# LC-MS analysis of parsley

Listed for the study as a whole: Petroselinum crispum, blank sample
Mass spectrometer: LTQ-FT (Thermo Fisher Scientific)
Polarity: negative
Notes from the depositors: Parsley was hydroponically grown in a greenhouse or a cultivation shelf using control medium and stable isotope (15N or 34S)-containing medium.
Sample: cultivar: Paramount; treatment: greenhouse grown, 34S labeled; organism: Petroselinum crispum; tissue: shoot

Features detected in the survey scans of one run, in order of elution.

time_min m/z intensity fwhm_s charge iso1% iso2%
45.45 593.282 3.4e4 40 1 27 -
45.45 781.351 3.2e4 17 1 42 -
45.45 1093.341 2.9e4 20 1 45 -
45.49 813.187 5.7e4 15 1 52 -
45.49 763.267 5.0e4 13 1 31 -
45.49 611.163 2.9e4 17 1 33 -
45.49 1089.332 2.8e4 11 1 59 -
45.49 693.278 2.5e4 30 1 43 -
45.49 901.430 1.8e4 13 1 51 -
45.52 375.166 6.4e4 20 - - -
45.52 567.172 5.7e4 13 1 27 -
45.52 839.298 2.7e4 15 1 36 -
45.52 851.300 1.9e4 13 1 59 -
45.52 1195.302 1.7e4 13 - - -
45.56 567.339 8.9e4 11 1 25 -
45.56 761.252 7.6e4 15 1 31 -
45.56 515.178 6.7e4 13 1 22 -
45.56 827.355 6.2e4 13 1 36 -
45.56 549.220 5.5e4 13 1 23 -
45.56 425.146 5.0e4 13 1 24 -
45.56 561.183 3.7e4 15 1 28 -
45.56 521.334 3.2e4 11 - - -
45.56 997.321 3.0e4 13 1 39 -
45.56 497.167 2.7e4 17 - - -
45.56 581.605 2.4e4 19 - - -
45.56 919.347 1.7e4 15 1 43 -
45.60 465.271 8.9e4 13 1 22 -
45.60 1247.370 5.8e4 11 1 57 21
45.60 761.325 5.6e4 11 1 41 -
45.60 947.340 5.4e4 11 1 56 13
45.60 1125.296 5.0e4 13 1 51 -
45.60 953.497 4.5e4 11 1 42 -
45.60 781.219 3.2e4 15 1 55 -
45.60 549.184 2.9e4 17 - - -
45.60 494.152 1.9e4 11 - - -
45.60 599.256 1.9e4 13 - - -
45.64 913.264 5.0e4 11 1 43 -
45.64 897.434 4.0e4 13 1 60 -
45.64 465.199 3.5e4 13 1 19 -
45.64 857.309 3.3e4 11 1 37 -
45.64 849.342 3.0e4 20 1 47 -
45.64 477.162 2.3e4 13 - - -
45.64 882.269 2.3e4 22 1 43 -
45.64 895.382 2.1e4 13 - - -
45.64 847.326 1.9e4 13 1 46 -
45.64 327.146 1.7e4 20 - - -
45.64 1278.384 1.7e4 9 - - -
45.67 995.305 7.2e4 11 1 49 -
45.67 345.156 5.2e4 18 1 22 -
45.67 927.278 5.1e4 9 1 45 -
45.67 877.372 5.0e4 11 1 41 -
45.67 1227.308 4.4e4 9 1 63 -
45.67 659.184 4.2e4 13 1 31 -
45.67 1295.486 3.6e4 9 1 65 -
45.67 933.434 3.5e4 11 - - -
45.67 617.173 3.1e4 15 - - -
45.67 947.414 2.6e4 13 1 32 -
45.67 862.207 2.5e4 13 1 40 -
45.67 935.414 2.4e4 15 1 52 -
45.67 1105.234 2.3e4 13 1 54 -
45.67 877.300 2.3e4 11 - - -
45.67 1091.348 2.1e4 11 1 51 -
45.67 525.183 2.0e4 13 - - -
45.67 837.248 1.8e4 9 - - -
45.67 897.362 1.7e4 11 - - -
45.70 633.241 6.0e4 15 1 33 -
45.70 1127.312 4.5e4 13 1 64 -
45.70 526.235 3.6e4 11 - - -
45.70 650.052 3.2e4 11 - - -
45.70 613.939 2.9e4 15 - - -
45.70 863.293 2.8e4 13 1 55 -
45.70 589.251 2.8e4 18 1 26 -
45.70 1243.362 2.7e4 18 1 65 -
45.70 937.283 2.5e4 11 - - -
45.70 1065.407 2.5e4 13 - - -
45.70 480.476 2.5e4 13 - - -
45.70 736.722 2.4e4 9 - - -
45.70 1381.316 2.4e4 11 - - -
45.70 690.679 2.3e4 9 - - -
45.70 552.546 2.3e4 11 - - -
45.70 1105.066 2.2e4 13 - - -
45.70 442.039 1.9e4 9 - - -
45.70 920.248 1.7e4 15 - - -
45.74 325.093 9.0e4 9 - - -
45.74 1223.299 8.8e4 11 1 50 19
45.74 469.125 7.2e4 29 - - -
45.74 1045.343 6.2e4 13 1 48 -
45.74 1071.287 5.9e4 13 1 40 16
45.74 705.190 5.4e4 15 1 29 -
45.74 1117.291 5.3e4 16 1 55 -
45.74 1333.467 4.1e4 13 1 59 -
45.74 1029.276 3.7e4 13 1 44 -
45.74 1129.329 3.5e4 15 1 68 -
45.74 1097.301 3.3e4 15 1 77 -
45.74 581.627 3.2e4 20 - - -
45.78 651.158 6.0e4 15 1 34 -
45.78 581.617 4.8e4 13 - - -
45.78 1175.334 4.6e4 16 1 60 -
45.78 526.226 4.4e4 18 - - -
45.78 1087.319 1.9e4 11 - - -
45.82 1235.299 9.8e4 13 1 63 23
45.82 469.127 8.7e4 13 - - -
45.82 621.147 8.0e4 13 1 28 -
45.82 1281.342 5.7e4 13 1 102 33
45.82 1103.385 5.4e4 13 1 45 -
45.82 1371.448 4.8e4 13 1 57 28
45.82 413.097 3.1e4 18 - - -
45.82 480.466 2.7e4 28 - - -
45.82 176.252 2.6e4 11 - - -
45.82 1027.296 2.4e4 13 - - -
45.82 823.221 2.2e4 18 - - -
45.82 469.116 2.2e4 11 - - -
45.82 413.102 2.1e4 18 - - -
45.82 469.148 1.8e4 18 - - -
45.86 887.321 9.1e4 15 1 39 -
45.86 1409.426 5.9e4 13 1 65 -
45.86 824.174 4.8e4 13 - - -
45.86 690.657 4.1e4 20 - - -
45.86 736.700 3.7e4 20 - - -
45.86 1105.031 3.1e4 25 - - -
45.86 815.254 2.7e4 11 - - -
45.86 1085.339 2.5e4 13 - - -
45.86 757.212 2.5e4 13 - - -
45.86 941.252 2.4e4 15 - - -
45.86 789.317 2.4e4 23 - - -
45.86 881.279 2.3e4 16 - - -
45.86 1075.370 2.0e4 11 - - -
45.86 1004.575 1.8e4 19 - - -
45.89 829.279 7.6e4 20 1 37 13
45.89 526.217 5.4e4 13 - - -
45.89 650.030 5.3e4 9 - - -
45.89 613.917 4.6e4 9 - - -
45.89 470.131 4.5e4 16 - - -
45.89 1381.271 4.0e4 21 - - -
45.89 480.460 3.8e4 20 - - -
45.89 933.361 3.8e4 13 1 68 -
45.89 875.321 3.6e4 22 1 51 -
45.89 552.527 3.4e4 13 - - -
45.89 1133.412 3.3e4 11 - - -
45.89 442.023 2.6e4 9 - - -
45.89 819.257 2.6e4 9 - - -
45.89 850.032 2.5e4 25 - - -
45.89 409.282 2.2e4 11 - - -
45.89 381.056 2.0e4 23 - - -
45.89 663.268 2.0e4 18 - - -
45.89 469.114 1.9e4 18 - - -
45.89 356.472 1.7e4 11 - - -
45.93 1445.388 9.3e4 13 1 77 -
45.93 1387.347 4.8e4 11 - - -
45.93 915.352 3.1e4 11 - - -
45.93 973.395 3.1e4 13 - - -
45.93 526.200 2.3e4 21 - - -
45.93 920.863 2.0e4 21 - - -
45.96 769.191 8.5e4 30 2 79 -
45.96 798.213 6.5e4 12 2 83 -
45.96 1286.842 5.0e4 9 1 49 -
45.96 549.256 3.4e4 14 1 37 -
46.00 1453.707 3.4e4 23 - - -
46.00 1473.054 3.1e4 12 - - -
46.00 1454.378 2.2e4 12 - - -
46.04 981.326 5.4e4 47 1 48 -
46.04 1472.722 4.6e4 12 - - -
46.04 269.046 3.4e4 14 - - -
46.04 1454.043 3.0e4 12 - - -
46.04 480.472 2.1e4 15 - - -
46.04 736.712 2.0e4 28 - - -
46.08 1129.796 3.0e4 32 - - -
46.08 650.042 2.8e4 23 - - -
46.08 850.047 1.7e4 23 - - -
46.13 1315.674 6.1e4 26 3 124 -
46.13 626.136 5.5e4 26 - - -
46.13 605.188 3.1e4 17 - - -
46.13 1169.336 2.9e4 17 1 67 -
46.13 995.253 2.1e4 14 - - -
46.17 863.320 7.9e4 12 1 40 -
46.17 431.156 3.9e4 17 - - -
46.17 599.118 3.3e4 37 - - -
46.21 669.241 6.7e4 19 1 35 -
46.21 563.125 5.6e4 28 - - -
46.21 1343.372 4.1e4 21 2 143 -
46.21 552.519 2.9e4 20 - - -
46.21 697.162 2.0e4 32 - - -
46.21 931.252 1.8e4 24 - - -
46.24 1315.340 3.6e4 24 - - -
46.24 1061.298 3.6e4 19 2 101 -
46.24 1316.676 3.2e4 28 - - -
46.24 1453.040 3.1e4 21 - - -
46.24 563.115 1.7e4 16 1 38 -
46.28 1130.297 6.9e4 32 1 22 -
46.28 463.219 5.7e4 16 1 27 -
46.28 526.207 4.0e4 20 - - -
46.28 909.258 2.8e4 14 1 55 -
46.28 868.218 2.7e4 32 2 90 -
46.28 841.408 2.4e4 18 1 35 -
46.28 895.382 2.0e4 11 - - -
46.28 789.302 1.9e4 39 - - -
46.28 567.338 1.8e4 11 - - -
46.32 581.596 5.0e4 43 - - -
46.32 650.020 4.0e4 28 - - -
46.32 613.908 3.6e4 37 - - -
46.32 563.155 3.5e4 32 - - -
46.32 736.686 3.2e4 34 - - -
46.32 690.645 3.1e4 34 - - -
46.32 480.452 3.1e4 20 - - -
46.32 1381.249 3.1e4 30 - - -
46.32 1105.013 2.7e4 18 - - -
46.32 850.018 2.3e4 32 - - -
46.32 877.298 2.1e4 9 - - -
46.32 1027.368 2.0e4 11 - - -
46.32 875.319 1.7e4 11 - - -
46.36 899.283 4.0e4 23 1 53 -
46.36 650.034 3.0e4 16 - - -
46.36 1073.374 2.7e4 18 1 70 -
46.36 511.240 2.2e4 16 - - -
46.36 552.535 1.9e4 28 - - -
46.36 1217.357 1.9e4 14 - - -
46.36 1077.830 1.7e4 14 - - -
46.39 859.231 6.1e4 16 1 32 -
46.39 269.046 4.5e4 41 - - -
46.39 581.602 3.5e4 20 - - -
46.39 709.274 2.7e4 16 1 33 -
46.39 736.701 2.0e4 16 - - -
46.39 1281.820 2.0e4 13 - - -
46.39 653.209 1.8e4 20 - - -
46.43 831.294 6.0e4 13 1 39 -
46.43 695.350 5.3e4 18 1 35 -
46.43 1173.368 4.7e4 13 1 52 16
46.43 609.133 4.0e4 34 1 27 -
46.43 979.311 3.0e4 18 1 48 -
46.43 607.204 2.3e4 18 - - -
46.43 679.152 2.2e4 15 1 39 -
46.43 1171.352 2.2e4 13 1 69 -
46.43 827.205 2.2e4 13 - - -
46.43 891.352 1.9e4 9 - - -
46.47 487.183 9.5e4 15 1 23 -
46.47 781.184 7.5e4 20 1 34 13
46.47 384.139 6.5e4 9 - - -
46.47 1051.332 6.0e4 13 1 55 -
46.47 871.195 5.7e4 13 1 37 -
46.47 565.230 4.9e4 13 1 24 -
46.47 1059.283 4.4e4 13 2 111 -
46.47 341.125 4.2e4 13 - - -
46.47 609.219 4.1e4 15 1 37 -
46.47 769.257 4.0e4 13 1 36 -
46.47 1341.357 3.6e4 13 2 148 -
46.47 839.227 3.5e4 17 1 34 -
46.47 1037.352 3.4e4 20 1 50 -
46.47 723.142 2.4e4 15 1 54 -
46.47 905.273 1.9e4 13 1 46 -
46.47 983.284 1.7e4 13 - - -
46.50 801.226 4.2e4 15 1 43 -
46.50 650.006 2.8e4 31 - - -
46.50 841.206 2.8e4 11 1 38 -
46.50 801.284 2.2e4 11 - - -
46.50 847.234 2.0e4 13 1 47 -
46.50 480.443 2.0e4 29 - - -
46.50 552.510 1.9e4 24 - - -
46.54 611.199 3.9e4 15 1 25 -
46.54 859.289 3.8e4 15 1 39 -
46.54 677.343 3.3e4 13 1 31 -
46.54 915.317 3.0e4 13 1 53 -
46.54 179.072 2.8e4 20 - - -
46.54 1029.420 2.6e4 15 1 47 30
46.54 613.883 2.1e4 11 - - -
46.54 983.344 2.0e4 15 1 55 -
46.54 565.193 1.9e4 17 - - -
46.57 489.198 7.9e4 22 - - -
46.57 427.125 7.7e4 15 - - -
46.57 465.271 5.9e4 17 1 28 -
46.57 871.325 5.1e4 13 1 45 -
46.57 429.141 5.0e4 17 1 19 -
46.57 443.193 4.6e4 15 1 26 -
46.57 769.387 3.8e4 36 1 43 -
46.57 767.226 3.1e4 13 1 23 -
46.57 179.071 2.9e4 18 - - -
46.57 1142.296 2.9e4 13 2 126 -
46.57 845.310 2.7e4 15 1 49 -
46.57 615.193 2.6e4 27 1 38 -
46.57 893.403 2.5e4 13 1 43 -
46.57 843.294 2.3e4 13 1 27 -
46.57 719.184 2.1e4 13 1 40 -
46.61 860.221 5.8e4 13 2 88 -
46.61 881.237 3.6e4 16 1 42 -
46.61 931.441 2.4e4 14 1 47 -
46.65 1157.804 4.9e4 11 1 42 -
46.65 1011.336 4.0e4 18 1 44 28
46.65 767.371 3.2e4 24 - - -
46.65 691.262 2.2e4 16 1 34 -
46.65 480.457 1.8e4 26 - - -
46.69 875.226 4.3e4 16 1 38 -
46.69 693.278 4.1e4 22 1 53 -
46.69 1011.242 4.0e4 18 1 62 18
46.69 1172.308 3.2e4 14 2 130 -
46.69 526.197 2.6e4 11 - - -
46.69 1454.380 2.6e4 11 2 113 -
46.69 1025.315 2.5e4 16 1 61 -
46.69 690.630 2.1e4 33 - - -
46.69 1009.320 2.0e4 16 - - -
46.72 656.147 3.1e4 16 - - -
46.72 581.608 3.0e4 24 - - -
46.72 1469.384 2.7e4 14 2 167 -
46.72 1485.393 2.0e4 9 - - -
46.72 593.282 1.9e4 42 - - -
46.72 971.306 1.7e4 16 - - -
46.72 690.656 1.7e4 16 - - -
46.76 591.266 6.1e4 18 1 29 -
46.76 639.142 2.9e4 16 1 22 -
46.76 650.031 2.5e4 16 - - -
46.76 613.916 2.1e4 24 - - -
46.76 629.128 2.0e4 16 - - -
46.76 526.218 2.0e4 13 - - -
46.76 727.173 2.0e4 18 1 35 -
46.80 1005.253 6.6e4 26 1 43 16
46.80 1137.333 6.4e4 14 1 59 22
46.80 703.282 2.7e4 15 1 48 -
46.80 1199.346 1.8e4 11 1 65 -
46.84 593.209 8.6e4 15 1 32 -
46.84 697.365 8.1e4 22 1 35 -
46.84 325.093 4.6e4 9 - - -
46.84 897.268 3.1e4 20 1 53 -
46.84 1107.321 2.9e4 16 1 55 21
46.84 651.267 2.5e4 22 1 30 -
46.84 1013.316 2.2e4 24 1 42 -
46.87 1033.284 7.8e4 15 1 53 13
46.87 605.188 5.4e4 13 1 32 -
46.87 901.206 3.2e4 17 1 45 -
46.87 939.279 2.9e4 15 1 50 -
46.87 549.220 2.8e4 15 - - -
46.87 931.216 2.6e4 13 1 39 -
46.91 367.104 9.1e4 20 1 16 -
46.94 1229.286 8.8e4 11 1 63 25
46.94 1135.282 3.3e4 11 1 54 -
46.94 1331.280 2.7e4 8 1 91 -
46.94 911.219 2.7e4 15 2 90 -
46.94 1244.793 2.0e4 8 1 43 -
46.94 933.269 1.8e4 11 1 47 -
46.98 651.157 4.4e4 13 1 34 -
46.98 962.216 2.8e4 11 2 79 -
46.98 487.183 2.7e4 15 1 24 16
46.98 571.167 1.9e4 44 - - -
46.98 767.205 1.9e4 13 - - -
47.01 1259.798 3.1e4 11 1 35 -
47.01 633.257 1.9e4 20 1 41 -
47.01 929.295 1.8e4 13 1 29 -
47.01 690.634 1.7e4 22 2 74 -
47.05 1289.305 6.7e4 11 1 55 29
47.05 1083.358 5.6e4 13 1 53 26
47.05 1223.306 3.8e4 14 2 162 -
47.05 465.271 3.1e4 16 1 20 -
47.05 721.368 2.0e4 13 1 30 -
47.05 1059.431 1.9e4 14 1 53 -
47.09 963.278 7.2e4 16 1 58 24
47.09 1172.809 2.4e4 23 - - -
47.09 613.905 2.1e4 27 - - -
47.09 581.574 2.0e4 27 - - -
47.12 656.147 5.1e4 19 1 30 -
47.12 593.138 4.8e4 16 - - -
47.12 1188.265 3.7e4 20 - - -
47.12 526.194 2.9e4 24 - - -
47.12 1469.386 2.3e4 19 2 195 -
47.12 1233.258 2.3e4 14 1 44 -
47.12 519.318 1.9e4 14 - - -
47.12 727.173 1.9e4 16 - - -
47.12 480.440 1.8e4 20 - - -
47.16 1484.389 9.1e4 14 2 180 -
47.16 299.057 7.9e4 23 1 13 -
47.16 841.408 4.6e4 25 1 45 -
47.16 650.019 2.5e4 11 - - -
47.20 565.324 5.8e4 19 1 27 -
47.20 629.128 2.5e4 25 1 33 37
47.20 1187.815 2.4e4 16 1 34 -
47.20 526.188 2.3e4 20 - - -
47.20 617.245 1.9e4 16 1 36 -
47.20 517.193 1.7e4 14 - - -
47.24 623.256 3.2e4 18 1 39 -
47.24 1262.311 3.1e4 29 1 52 -
47.24 1172.308 2.0e4 20 1 101 -
47.24 639.141 1.8e4 12 - - -
47.29 1009.320 7.0e4 20 1 59 -
47.29 526.171 2.8e4 16 - - -
47.29 1207.374 1.8e4 11 1 50 -
47.29 1067.363 1.8e4 15 1 70 -
47.33 1073.374 5.2e4 15 1 63 24
47.33 621.240 3.7e4 15 1 33 -
47.33 767.371 2.6e4 27 - - -
47.33 575.235 2.6e4 13 - - -
47.33 1051.368 2.5e4 15 1 43 -
47.33 371.172 2.0e4 27 - - -
47.33 839.153 1.7e4 15 1 32 -
47.36 1085.373 9.1e4 12 1 49 19
47.36 623.162 6.3e4 46 1 27 -
47.36 633.183 5.0e4 15 1 29 -
47.36 447.094 2.7e4 13 1 21 -
47.36 567.339 2.2e4 24 1 33 -
47.36 1043.364 1.8e4 12 1 50 -
47.39 417.213 4.8e4 15 1 23 -
47.39 547.280 3.7e4 12 1 23 -
47.39 855.388 3.4e4 17 1 50 -
47.39 1127.254 3.3e4 28 1 56 -
47.39 927.409 3.2e4 15 1 43 -
